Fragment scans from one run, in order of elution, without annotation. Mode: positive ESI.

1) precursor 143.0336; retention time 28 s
68.9975   100; 70.0648   26; 84.0797   25; 101.0218   8; 102.0563   10; 112.0208   19; 113.0290   54; 114.0323   8; 126.0379   20

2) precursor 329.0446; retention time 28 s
111.0045   16; 114.0265   11; 118.0096   18; 120.0081   30; 127.0158   31; 129.0131   32; 132.0078   17; 139.0020   11; 141.0132   64; 144.0063   16; 150.0179   100; 151.0159   27; 153.0128   50; 154.0035   21; 156.9977   20; 158.9960   22; 160.0201   39; 161.0103   13; 162.0168   26; 164.0047   16; 166.0011   56; 173.0110   39; 175.0075   49; 177.0059   28; 182.0150   12; 183.0231   12; 184.0122   27; 187.0074   18; 195.0199   16; 196.0130   96; 203.0196   21; 205.0172   42; 214.0216   19; 219.0183   13; 226.0234   42; 281.0165   12

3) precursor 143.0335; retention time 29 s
68.9978   82; 70.0672   20; 84.0822   35; 99.0278   13; 102.0541   18; 112.0209   24; 113.0283   100; 126.0375   39

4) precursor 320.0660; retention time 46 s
95.0494   24; 121.0271   17; 122.0313   6; 127.0398   5; 139.0382   100; 140.0392   11; 219.0154   5; 231.0150   11

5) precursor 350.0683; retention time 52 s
120.0060   33; 129.0183   12; 134.0051   21; 139.0025   24; 143.0100   63; 144.0079   26; 146.0023   12; 148.0202   20; 153.0121   33; 155.0090   16; 156.9975   18; 157.0257   100; 158.9965   22; 166.0017   45; 167.0276   12; 167.9996   17; 169.0251   14; 173.0105   14; 180.0179   15; 182.0160   19; 189.0047   24; 190.0321   12; 191.0217   33; 194.0149   16; 196.0138   13; 203.0201   98; 205.0107   17; 209.0335   14; 210.0268   17; 217.0368   18; 219.0336   26; 226.0227   12; 233.0333   17; 240.0407   34; 267.0013   13; 295.0331   14

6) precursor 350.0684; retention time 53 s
107.0182   15; 111.0029   24; 120.0077   51; 129.0164   22; 134.0036   34; 139.0015   48; 143.0093   57; 144.0072   22; 148.0204   16; 153.0112   54; 155.0097   17; 157.0000   24; 157.0254   94; 157.0491   22; 158.9960   28; 166.0029   59; 167.0285   22; 171.0108   17; 173.0119   23; 177.0083   23; 180.0178   36; 182.0157   25; 185.0446   15; 186.9922   15; 189.0059   25; 190.0307   14; 191.0199   21; 194.0161   26; 203.0217   100; 205.0020   24; 205.0210   22; 210.0300   16; 217.0362   29; 233.0327   30; 240.0377   47; 251.0438   29

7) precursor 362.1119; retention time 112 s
85.0292   3; 98.9762   5; 103.0539   18; 110.9774   2; 131.0487   100; 132.0529   14; 163.0750   23; 189.0027   3; 201.0051   5; 202.0551   3; 219.0186   13; 237.0300   16; 238.0330   3; 240.0283   2; 255.0409   3; 258.0414   4; 318.0564   2

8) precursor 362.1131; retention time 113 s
103.0538   17; 130.9987   2; 131.0493   100; 132.0527   8; 142.9980   2; 163.0740   20; 164.0813   3; 165.0061   3; 201.0076   6; 219.0179   15; 222.0201   2; 237.0271   23; 255.0388   6

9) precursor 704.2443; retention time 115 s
131.0494   7; 163.0756   11; 362.1099   4; 365.1209   100; 366.1240   12; 399.0970   2

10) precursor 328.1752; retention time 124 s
105.0356   6; 109.1010   6; 110.0226   7; 128.0329   33; 138.0545   6; 140.0328   6; 147.0417   7; 154.0506   19; 166.0526   6; 184.0598   14; 185.0623   5; 202.0713   100; 203.0749   11; 240.1610   8; 300.1767   5; 328.1778   48

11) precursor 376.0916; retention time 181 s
98.9748   2; 117.0339   4; 128.9859   4; 143.0032   3; 145.0284   36; 146.0328   2; 149.0595   12; 158.9957   2; 161.0141   5; 163.0335   3; 177.0064   3; 177.0546   100; 178.0582   13; 179.0648   2; 185.0392   6; 195.0647   14; 196.0670   2; 201.0081   3; 217.0490   2; 219.0177   8; 237.0266   12; 269.0352   3; 287.0427   13; 373.1822   10; 374.1857   8

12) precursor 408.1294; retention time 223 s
120.0437   100; 121.0470   7; 127.0378   21; 167.0680   17; 209.0811   7; 227.0940   4

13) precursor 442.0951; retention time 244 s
109.0296   6; 147.0438   8; 182.9943   6; 189.0092   6; 201.0087   14; 219.0210   13; 243.0147   13; 243.0507   5; 261.0312   12; 289.0614   7; 303.0390   12; 319.0486   8; 337.1568   6; 347.0385   17; 355.1748   18; 362.0598   15; 377.0863   100; 378.0897   24; 379.0995   6; 379.1802   8; 395.1713   5; 397.1812   39; 398.1866   7; 423.1655   21; 424.1672   7; 439.1605   5

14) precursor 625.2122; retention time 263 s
393.9707   3; 455.9872   2; 475.9938   3; 477.9895   5; 540.0059   12; 558.0170   4; 622.0287   100; 623.0312   22

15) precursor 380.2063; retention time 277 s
135.1158   5; 154.0532   3; 188.1524   3; 206.1191   13; 210.0770   7; 228.0840   5; 318.2075   100; 319.2094   19; 320.2117   6; 362.1451   3; 362.1968   92; 363.1991   15; 380.2081   38

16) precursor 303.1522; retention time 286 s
186.0842   4; 191.0794   3; 192.0834   3; 193.0896   2; 194.1142   2; 195.0816   2; 197.0776   3; 198.0671   2; 199.0835   2; 200.0834   3; 206.0811   3; 207.0688   2; 212.0976   4; 213.1022   3; 215.1253   2; 218.0998   4; 219.0935   3; 221.1051   2; 226.0970   3; 227.1063   4; 228.0960   3; 231.1070   3; 234.1132   2; 242.1012   2; 245.1116   2; 250.1026   8; 256.1028   15; 262.1152   2; 265.1077   31; 279.1395   3; 280.1520   4; 285.1423   3; 288.1481   17; 289.1521   6; 294.1473   37; 303.1524   100

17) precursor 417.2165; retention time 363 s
247.1108   5; 290.1407   9; 298.1561   4; 304.1242   7; 332.1628   10; 346.2038   6; 346.6808   14; 351.6873   5; 354.6931   6; 374.7101   11; 388.7039   8; 394.7022   5; 395.7131   5; 403.2209   11; 403.7137   8; 417.2155   100

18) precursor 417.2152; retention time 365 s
242.1176   2; 247.1242   2; 256.1079   4; 261.0995   3; 290.1395   11; 295.1234   3; 299.1406   7; 304.1313   5; 313.1423   3; 318.1644   3; 332.6855   3; 337.6699   3; 338.1674   4; 341.1721   4; 346.1990   3; 346.6763   14; 347.1675   4; 352.1642   3; 360.1789   5; 360.6815   3; 365.1575   3; 374.7086   4; 375.2088   3; 388.7014   5; 389.2068   6; 394.7073   6; 395.2052   3; 399.1886   3; 403.2168   10; 403.7218   5; 404.2299   3; 408.7123   3; 417.2165   100

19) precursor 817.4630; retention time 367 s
817.4579   100

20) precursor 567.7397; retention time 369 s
130.0649   17; 161.0582   26; 279.1410   11; 460.6996   12; 465.2244   35; 466.2275   21; 509.2101   15; 525.2415   44; 526.2515   20; 567.7377   100

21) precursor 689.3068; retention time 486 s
184.0725   100; 185.0770   5; 225.0212   5; 351.1535   16; 352.1637   6; 361.1414   11; 361.1786   6; 362.1472   4; 362.1908   4; 365.1043   4; 369.1657   6; 373.2652   3

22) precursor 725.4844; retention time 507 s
184.0696   9; 587.4951   4; 721.5099   3; 722.5103   12; 723.5118   6; 725.4808   100

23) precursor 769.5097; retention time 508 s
184.0729   9; 203.1792   1; 339.2897   7; 340.2919   2; 625.5197   20; 626.5225   13; 627.5298   4; 709.5143   1; 766.5408   3; 767.5405   1; 769.5071   100

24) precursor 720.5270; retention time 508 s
89.0577   19; 121.0640   12; 133.0868   59; 147.0797   20; 177.1132   13; 184.0723   100; 265.1573   13; 289.2588   17; 333.2755   49; 377.3076   11; 720.5338   29

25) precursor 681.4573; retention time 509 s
125.0011   3; 184.0731   71; 185.0763   6; 678.4213   2; 678.4854   15; 679.4777   5; 681.4533   100

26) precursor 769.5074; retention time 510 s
164.0060   2; 184.0738   16; 203.1806   2; 330.2765   2; 339.2893   6; 361.2720   2; 625.5176   30; 626.5230   12; 627.5342   3; 709.5195   2; 766.5561   2; 769.5081   100

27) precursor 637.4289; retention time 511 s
633.4589   2; 634.4599   17; 635.4570   6; 637.4274   100

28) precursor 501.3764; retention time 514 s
500.8250   1; 501.3775   100

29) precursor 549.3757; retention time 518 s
546.4034   7; 549.3768   100

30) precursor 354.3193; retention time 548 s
86.0983   11; 125.0001   23; 184.0730   100; 185.0750   5; 236.2361   3; 256.2674   3; 264.2685   77; 265.2744   13; 266.2742   3

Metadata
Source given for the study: food metagenome
Instrument: maXis
Study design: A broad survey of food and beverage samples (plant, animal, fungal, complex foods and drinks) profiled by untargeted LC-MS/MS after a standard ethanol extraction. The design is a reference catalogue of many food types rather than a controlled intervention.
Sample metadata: food category: food_source_plant; method: C18 reverse phase UHPLC, ESI positive, Bruker maXis impact HD; setting: solid material, frozen; extract: ethanol-water (19:1); material: Lemon_raw
Study: GFOP - Food - Beverage - Data set 1
Accession: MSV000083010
